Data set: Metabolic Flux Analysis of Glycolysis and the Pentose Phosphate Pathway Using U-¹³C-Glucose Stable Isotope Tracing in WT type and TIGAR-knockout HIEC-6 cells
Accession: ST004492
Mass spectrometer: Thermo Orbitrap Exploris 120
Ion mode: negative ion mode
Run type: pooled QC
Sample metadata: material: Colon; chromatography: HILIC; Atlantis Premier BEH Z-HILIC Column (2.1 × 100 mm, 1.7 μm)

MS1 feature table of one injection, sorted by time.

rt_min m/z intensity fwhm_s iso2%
1.08 278.9802 4.4e4 5 -
1.08 315.8939 3.9e4 9 -
1.08 294.8311 3.4e4 7 -
1.08 305.9998 3.2e4 5 -
1.08 274.9626 3.0e4 5 -
1.08 360.9393 2.8e4 5 -
1.08 165.0557 2.5e4 7 -
1.08 364.9942 2.5e4 4 -
1.09 264.9810 2.4e5 4 -
1.09 322.9840 2.2e5 5 -
1.09 203.0868 1.6e5 5 -
1.09 263.0067 1.4e5 6 32
1.09 241.0249 1.4e5 5 35
1.09 280.9971 8.0e4 5 -
1.09 180.8421 7.5e4 18 -
1.09 192.9114 7.4e4 60 -
1.09 201.0713 6.4e4 5 -
1.09 382.0079 5.4e4 5 -
1.09 302.9795 2.6e4 3 -
1.09 301.0021 2.4e4 5 -
1.09 385.0279 2.4e4 5 -
1.10 202.0788 2.1e5 5 -
1.10 265.0689 1.7e5 4 -
1.10 300.0048 1.5e5 4 -
1.10 299.0070 9.6e4 5 -
1.10 290.0257 9.1e4 6 -
1.10 275.9603 8.1e4 5 -
1.10 344.9659 6.7e4 5 -
1.10 214.8594 6.0e4 7 -
1.10 199.8512 4.9e4 10 -
1.10 352.0409 4.5e4 8 -
1.10 338.9575 4.3e4 4 -
1.10 218.8521 3.6e4 6 -
1.10 345.0098 3.5e4 6 -
1.10 281.0342 2.4e4 4 -
1.10 316.8901 1.2e5 18 -
1.10 381.0097 3.8e4 6 -
1.11 238.9127 2.0e5 51 -
1.11 176.8953 9.1e4 46 -
1.11 178.8440 6.8e4 42 -
1.13 304.9790 2.0e5 59 -
1.18 242.0128 5.8e4 4 -
1.18 243.1715 3.9e4 10 -
1.18 255.0886 2.5e4 8 -
1.19 273.1707 5.5e4 27 -
1.20 326.1108 2.4e4 5 -
1.20 189.1132 2.4e4 8 -
1.21 266.0894 9.3e4 5 -
1.21 302.0661 5.1e4 5 -
1.21 366.0145 2.6e4 5 -
1.23 232.8694 3.1e4 60 -
1.23 328.9841 2.7e4 69 -
1.24 167.9321 4.1e4 3 -
1.24 187.0976 2.8e4 18 -
1.25 182.9969 3.9e4 3 -
1.27 245.1394 4.8e4 13 -
1.28 220.9131 5.6e4 15 -
1.28 233.8672 5.1e4 29 -
1.29 261.1346 3.2e4 7 -
1.30 258.8854 3.3e4 6 -
1.30 236.0928 1.4e5 8 -
1.31 256.8883 4.6e4 6 -
1.31 206.0821 3.0e4 7 -
1.31 155.0713 2.5e4 15 -
1.32 181.0506 1.4e5 5 -
1.35 211.8826 5.7e4 2 -
1.35 159.0663 3.3e4 7 -
1.35 262.7687 2.9e4 2 -
1.35 224.8033 2.7e4 3 -
1.35 227.8304 2.7e4 3 -
1.35 178.0721 2.5e4 4 -
1.35 260.7717 2.3e4 2 -
1.35 174.9546 2.6e4 68 -
1.35 370.9742 2.4e4 2 -
1.36 277.0176 7.4e4 4 -
1.36 302.0336 4.1e4 6 -
1.36 315.0267 4.1e4 4 -
1.36 314.0292 3.3e4 4 -
1.36 280.0914 3.0e4 5 -
1.36 155.0826 2.5e4 4 -
1.37 200.0564 1.8e5 4 -
1.37 306.0578 5.6e4 4 -
1.37 342.9879 5.6e4 4 -
1.37 325.0653 4.2e4 4 -
1.37 152.0353 3.6e4 5 -
1.38 153.0305 2.8e4 5 -
1.39 217.0341 4.2e4 4 -
1.39 159.1026 3.4e4 7 -
1.40 234.9566 6.4e4 3 -
1.40 220.0088 6.0e4 3 -
1.40 251.9698 5.6e4 4 -
1.40 321.0192 4.2e4 4 -
1.40 157.0131 4.0e4 4 -
1.40 192.9900 3.4e4 4 -
1.40 296.9755 3.3e4 5 -
1.40 250.9715 3.1e4 4 -
1.40 227.9254 2.7e4 4 -
1.40 226.9276 2.4e4 4 -
1.40 201.1132 3.6e4 9 -
1.40 239.0161 3.5e4 4 -
